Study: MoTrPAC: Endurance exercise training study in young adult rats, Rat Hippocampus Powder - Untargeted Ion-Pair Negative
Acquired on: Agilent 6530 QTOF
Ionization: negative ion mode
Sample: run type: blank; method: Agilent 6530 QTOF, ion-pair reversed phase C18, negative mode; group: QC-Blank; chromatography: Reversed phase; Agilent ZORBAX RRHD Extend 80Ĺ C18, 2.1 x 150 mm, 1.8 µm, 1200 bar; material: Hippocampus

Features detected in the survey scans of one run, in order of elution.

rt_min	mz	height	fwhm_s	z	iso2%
14.14	1146.057	1.7e3	11	-	-
14.14	1121.050	1.7e3	22	-	-
14.14	1085.049	1.4e3	22	-	-
14.14	1198.070	1.4e3	14	-	-
14.14	869.065	1.4e3	10	-	-
14.14	975.034	1.3e3	11	-	-
14.14	1060.060	1.3e3	14	-	-
14.14	954.049	1.3e3	10	1	-
14.14	963.027	1.2e3	14	-	-
14.14	1128.069	1.1e3	7	-	-
14.14	474.978	1.1e3	12	-	-
14.14	949.031	1.1e3	9	-	-
14.14	1039.224	1.1e3	17	-	-
14.14	967.040	1.0e3	13	-	-
14.14	965.024	1.0e3	14	-	-
14.14	951.042	9.0e2	6	-	-
14.14	679.018	6.2e2	8	-	-
14.16	544.280	1.9e3	12	-	-
14.16	1111.047	1.9e3	10	-	-
14.16	1191.060	1.8e3	23	-	-
14.16	1065.041	1.8e3	22	-	-
14.16	1193.061	1.7e3	23	1	-
14.16	1165.054	1.6e3	17	1	-
14.16	1163.057	1.6e3	20	-	-
14.16	1095.046	1.6e3	8	-	-
14.16	1091.043	1.6e3	13	-	-
14.16	1080.057	1.6e3	12	-	-
14.16	1077.038	1.5e3	10	-	-
14.16	1025.034	1.5e3	15	-	-
14.16	1090.064	1.5e3	14	-	-
14.16	1043.046	1.5e3	25	-	-
14.16	1048.055	1.5e3	15	-	-
14.16	1029.042	1.5e3	19	-	-
14.16	1013.037	1.4e3	22	-	-
14.16	1076.064	1.4e3	16	-	-
14.16	1083.045	1.4e3	23	-	-
14.16	1057.040	1.4e3	7	-	-
14.16	1003.035	1.4e3	22	-	-
14.16	1144.076	1.4e3	7	-	-
14.16	962.058	1.4e3	5	-	-
